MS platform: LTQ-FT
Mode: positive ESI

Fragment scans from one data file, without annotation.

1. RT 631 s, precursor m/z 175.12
peakList = {69.8813: 5, 112.0717: 6, 114.0004: 4, 114.9672: 2, 116.0113: 55, 130.0368: 40, 139.9034: 3, 156.9711: 81, 158.0476: 100}

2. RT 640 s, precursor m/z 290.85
peakList = {122.8873: 2, 206.7755: 100}

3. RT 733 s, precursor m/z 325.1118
peakList = {126.9343: 4, 144.9420: 6, 162.8882: 10, 216.9748: 2, 222.9022: 3, 247.0164: 3, 253.0684: 6, 258.2128: 3, 258.9149: 11, 271.0071: 20, 288.8203: 100, 307.1572: 6}

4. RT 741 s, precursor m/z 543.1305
peakList = {363.1727: 16, 381.1261: 100}

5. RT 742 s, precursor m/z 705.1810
peakList = {363.2536: 3, 381.2272: 10, 525.1819: 21, 533.2202: 2, 543.2216: 100}

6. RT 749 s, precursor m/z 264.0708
peakList = {173.9318: 5, 200.0907: 18, 218.1101: 7, 228.0766: 13, 246.1066: 100}

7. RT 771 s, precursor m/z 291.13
peakList = {157.0904: 2, 158.0652: 2, 175.0438: 100, 193.0337: 7, 231.1226: 3, 256.1170: 3, 273.0657: 3}

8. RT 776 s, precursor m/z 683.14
peakList = {343.0801: 22, 344.0311: 3, 379.1141: 100, 380.1769: 10, 567.1566: 19, 568.2104: 5, 665.1714: 17, 666.3277: 6}

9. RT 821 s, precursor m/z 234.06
peakList = {83.8747: 4, 112.8758: 4, 128.0458: 11, 141.9954: 4, 158.9193: 16, 169.9329: 3, 172.1119: 23, 174.1129: 3, 180.0116: 2, 187.9800: 100, 197.8346: 13, 201.1206: 4, 202.0520: 4, 205.1126: 2, 206.0265: 8, 215.1986: 45, 216.0867: 67}

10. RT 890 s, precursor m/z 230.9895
peakList = {98.0665: 3, 109.8829: 4, 123.9955: 3, 124.8922: 5, 141.1714: 5, 142.8700: 4, 156.0157: 4, 165.9935: 3, 171.0032: 5, 182.9614: 47, 185.0679: 6, 189.1628: 3, 195.0162: 32, 201.2171: 9, 203.1903: 11, 212.1240: 17, 213.0003: 100, 214.1342: 4}

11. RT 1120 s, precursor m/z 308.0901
peakList = {143.9659: 3, 161.9146: 27, 178.9610: 100, 232.9914: 17, 290.0964: 5}

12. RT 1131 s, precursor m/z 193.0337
peakList = {146.9441: 7, 174.8498: 100}

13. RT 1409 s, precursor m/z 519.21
peakList = {195.2413: 22, 329.3179: 11, 353.1553: 25, 355.0968: 11, 357.2678: 16, 384.9421: 13, 415.7507: 28, 421.0175: 16, 422.7751: 16, 428.6833: 34, 444.1448: 19, 455.4183: 52, 457.4332: 25, 470.2134: 14, 483.0876: 11, 501.2061: 100, 501.9079: 11, 504.9628: 25}

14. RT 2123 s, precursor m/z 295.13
peakList = {120.0200: 19, 165.9914: 100, 277.1947: 3, 278.2122: 7}

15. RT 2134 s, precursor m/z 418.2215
peakList = {181.0476: 11, 201.0500: 4, 229.0591: 13, 343.7832: 4, 352.9318: 100, 353.8634: 4, 357.3210: 5, 394.3190: 9, 395.0501: 6, 409.4579: 43, 410.3987: 6}

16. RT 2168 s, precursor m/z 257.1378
peakList = {133.0481: 25, 136.9648: 28, 164.9982: 47, 177.0896: 3, 183.0621: 100, 203.0406: 4, 209.0848: 4, 221.0605: 20, 225.0920: 5, 239.1393: 20}

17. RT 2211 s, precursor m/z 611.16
peakList = {303.2295: 27, 449.2271: 8, 465.1075: 100, 495.1432: 4, 531.4754: 17, 592.4031: 2, 593.2726: 3, 599.0642: 3, 601.4470: 4, 602.3276: 2}

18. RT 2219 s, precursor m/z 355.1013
peakList = {162.9446: 15, 187.0339: 3, 193.0120: 100, 215.0522: 6, 337.2340: 2, 345.9884: 4}

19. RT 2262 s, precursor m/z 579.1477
peakList = {247.0732: 23, 259.0994: 3, 271.1026: 6, 275.0756: 4, 289.1061: 14, 291.0861: 57, 292.1890: 6, 301.0706: 17, 303.1312: 6, 409.1497: 45, 410.1469: 10, 411.1962: 13, 427.0939: 100, 428.1602: 19, 435.2075: 4, 439.0665: 4, 453.0753: 8, 561.1402: 5}

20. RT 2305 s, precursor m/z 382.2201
peakList = {155.0165: 2, 156.0282: 5, 172.9841: 35, 190.9732: 100, 200.1429: 9, 229.1870: 3, 279.2677: 3, 286.1361: 11, 287.1815: 9, 304.2025: 30, 337.9976: 4, 344.6835: 55, 347.2585: 27, 364.2024: 4, 373.2534: 66}

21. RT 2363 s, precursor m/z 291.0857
peakList = {122.9755: 100, 138.9398: 95, 147.0030: 7, 150.9769: 25, 165.0273: 48, 168.9030: 2, 272.9865: 26}

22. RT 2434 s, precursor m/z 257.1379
peakList = {133.0344: 24, 136.9478: 29, 165.0586: 51, 177.0823: 3, 182.9287: 100, 189.0723: 2, 203.1512: 4, 209.1929: 3, 221.0808: 19, 225.0217: 7, 239.1038: 26}

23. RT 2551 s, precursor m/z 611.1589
peakList = {303.0944: 100, 430.5038: 3, 449.0455: 4, 464.5212: 2, 465.1494: 25, 486.7899: 2, 551.2974: 3, 601.5347: 5}

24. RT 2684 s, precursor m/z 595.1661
peakList = {287.0595: 100, 431.1212: 2, 432.8489: 2, 448.9949: 19}

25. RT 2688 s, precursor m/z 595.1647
peakList = {287.0640: 100, 433.1385: 2, 448.9879: 23}

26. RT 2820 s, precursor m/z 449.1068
peakList = {287.0908: 100}

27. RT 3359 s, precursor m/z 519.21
peakList = {325.8291: 11, 348.0417: 19, 364.9828: 7, 365.9372: 9, 379.1146: 14, 398.7258: 12, 400.8190: 18, 410.0781: 12, 421.1487: 14, 429.0464: 11, 431.1464: 10, 437.8287: 22, 461.1998: 22, 465.2022: 14, 483.4424: 32, 488.9109: 8, 501.2052: 100, 511.3754: 27}

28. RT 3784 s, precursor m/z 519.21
peakList = {339.1779: 21, 340.3563: 2, 383.2025: 13, 395.2699: 5, 422.8007: 4, 462.4719: 3, 469.3909: 15, 470.5607: 4, 473.3134: 5, 475.1155: 5, 482.1888: 4, 486.4498: 3, 487.1321: 11, 489.3951: 83, 501.1789: 100, 501.9168: 7, 503.2304: 12, 504.0748: 7}

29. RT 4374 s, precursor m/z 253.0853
peakList = {127.9350: 1, 129.0391: 2, 130.0501: 6, 150.9773: 36, 151.9468: 33, 152.9392: 2, 166.9773: 2, 167.9204: 2, 176.0751: 2, 180.0928: 4, 198.1956: 2, 206.0747: 7, 207.9447: 2, 218.1376: 4, 226.1597: 6, 236.1420: 17, 239.0774: 12, 253.0855: 100}

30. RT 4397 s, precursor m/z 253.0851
peakList = {103.0289: 3, 129.0709: 8, 130.0338: 4, 149.0317: 2, 150.9756: 100, 151.9998: 77, 155.9513: 3, 168.1147: 10, 180.0718: 5, 191.1843: 8, 192.1631: 3, 197.9857: 11, 206.1019: 3, 226.0551: 22, 226.9747: 5, 238.1136: 9, 239.0905: 43, 251.2659: 2}

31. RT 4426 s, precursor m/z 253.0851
peakList = {125.1456: 3, 128.9706: 11, 147.9545: 3, 150.9826: 95, 151.9766: 100, 153.0230: 4, 168.0863: 8, 179.8748: 7, 183.1562: 6, 186.1461: 9, 206.0610: 4, 208.1741: 3, 218.1226: 9, 225.1270: 5, 225.9348: 11, 236.1208: 12, 237.1440: 4, 239.0797: 47}

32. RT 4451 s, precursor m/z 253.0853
peakList = {129.0505: 3, 129.9832: 4, 141.9140: 3, 150.9930: 62, 151.9933: 52, 167.0415: 4, 172.2049: 4, 176.0362: 4, 180.1764: 3, 198.1409: 9, 206.0466: 23, 208.2563: 4, 218.1564: 12, 226.1092: 17, 236.1119: 41, 239.0263: 15, 240.2369: 4, 253.0891: 100}

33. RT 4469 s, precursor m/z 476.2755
peakList = {335.2983: 100, 458.2209: 5}

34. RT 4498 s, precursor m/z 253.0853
peakList = {129.9590: 5, 151.0222: 37, 152.0123: 27, 176.0452: 3, 194.0046: 7, 197.0419: 2, 198.1527: 2, 206.0787: 13, 208.0637: 3, 212.0812: 4, 218.1597: 9, 221.9251: 34, 226.1763: 6, 236.0229: 35, 238.2273: 5, 239.1130: 5, 239.9958: 3, 253.0861: 100}

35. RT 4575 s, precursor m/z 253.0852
peakList = {127.0293: 11, 128.9476: 9, 150.9064: 100, 151.9306: 4, 165.0643: 4, 178.9787: 6, 183.0670: 3, 185.0722: 3, 193.1206: 3, 195.1594: 3, 200.1301: 4, 209.9692: 4, 211.0250: 6, 211.9613: 2, 225.1497: 8, 235.1771: 33, 238.1135: 17, 253.0882: 71}

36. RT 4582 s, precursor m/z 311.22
peakList = {166.9476: 2, 183.1620: 2, 197.0795: 3, 211.0819: 4, 221.0021: 3, 223.2632: 3, 235.1882: 2, 239.2276: 2, 251.2792: 2, 253.1979: 7, 265.0570: 3, 275.2042: 18, 293.2148: 100}

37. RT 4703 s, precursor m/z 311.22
peakList = {137.0982: 3, 142.9637: 3, 154.9835: 2, 169.0428: 2, 183.0680: 2, 197.0380: 2, 209.1189: 3, 211.0065: 3, 213.1600: 4, 233.1015: 2, 251.1658: 3, 253.2183: 9, 265.0938: 3, 267.1947: 2, 269.1248: 3, 275.2002: 20, 293.2165: 100}

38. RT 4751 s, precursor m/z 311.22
peakList = {194.9967: 2, 197.0108: 3, 211.1344: 4, 213.2328: 2, 221.1034: 2, 247.2109: 2, 251.2217: 3, 253.2051: 8, 265.1451: 3, 269.1042: 2, 275.1397: 26, 283.1074: 4, 293.2039: 100}

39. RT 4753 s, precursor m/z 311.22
peakList = {128.9969: 2, 142.9692: 3, 155.0332: 2, 168.8425: 2, 182.9994: 3, 195.1593: 2, 197.2124: 3, 223.1328: 3, 229.1495: 2, 239.1776: 2, 247.2824: 3, 251.1300: 4, 253.2115: 6, 265.2006: 4, 275.2437: 24, 293.2162: 100}

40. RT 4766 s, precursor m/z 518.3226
peakList = {184.1076: 100, 500.3925: 65}

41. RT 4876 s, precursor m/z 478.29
peakList = {337.3160: 66, 417.1709: 5, 460.1989: 100}

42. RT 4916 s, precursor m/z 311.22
peakList = {138.9383: 2, 195.1107: 3, 225.1124: 2, 239.2221: 3, 251.1843: 5, 253.0714: 10, 263.8823: 3, 264.9842: 2, 275.2508: 16, 283.3309: 3, 293.2068: 100}

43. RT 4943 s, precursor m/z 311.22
peakList = {139.0476: 3, 143.0880: 2, 149.1658: 2, 182.8672: 2, 185.0494: 2, 197.1366: 3, 211.0124: 2, 237.2422: 5, 239.1325: 3, 251.2166: 2, 253.0967: 5, 268.9811: 2, 269.9620: 3, 275.3161: 18, 283.0740: 3, 293.2126: 100, 302.2485: 3}

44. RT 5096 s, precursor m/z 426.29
peakList = {174.2101: 6, 200.0798: 4, 203.2036: 6, 211.1608: 5, 220.0037: 6, 285.2728: 9, 286.3315: 3, 289.1714: 13, 296.2805: 3, 311.9251: 7, 335.9614: 14, 339.1443: 8, 345.8242: 4, 395.3293: 3, 404.9339: 8, 407.6766: 12, 408.2785: 100, 409.1364: 7}

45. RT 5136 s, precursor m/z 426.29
peakList = {153.1436: 6, 293.2330: 9, 295.9013: 4, 306.1680: 7, 326.0575: 4, 327.3470: 8, 335.7896: 5, 343.8008: 10, 345.2703: 5, 352.3076: 6, 353.9176: 3, 366.2468: 5, 384.7238: 7, 390.8907: 8, 408.2741: 100, 409.2311: 8, 411.1277: 8, 416.4792: 4}

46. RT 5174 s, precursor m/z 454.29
peakList = {313.3004: 56, 393.1061: 3, 436.1702: 100}

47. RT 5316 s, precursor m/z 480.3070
peakList = {419.1375: 5, 462.2470: 100}

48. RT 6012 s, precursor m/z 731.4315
peakList = {453.2750: 46, 454.2654: 10, 519.3562: 100, 520.4062: 27, 714.6115: 5}

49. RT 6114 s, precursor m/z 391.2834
peakList = {144.8946: 18, 149.0256: 100, 149.9744: 45, 155.2015: 5, 166.8890: 14, 183.1577: 5, 196.0439: 6, 251.2623: 5, 255.1911: 7, 261.2997: 16, 278.8841: 15, 279.9476: 45, 281.0671: 5, 282.2004: 6, 285.3285: 7, 325.0556: 6, 342.9920: 17, 374.1447: 24}
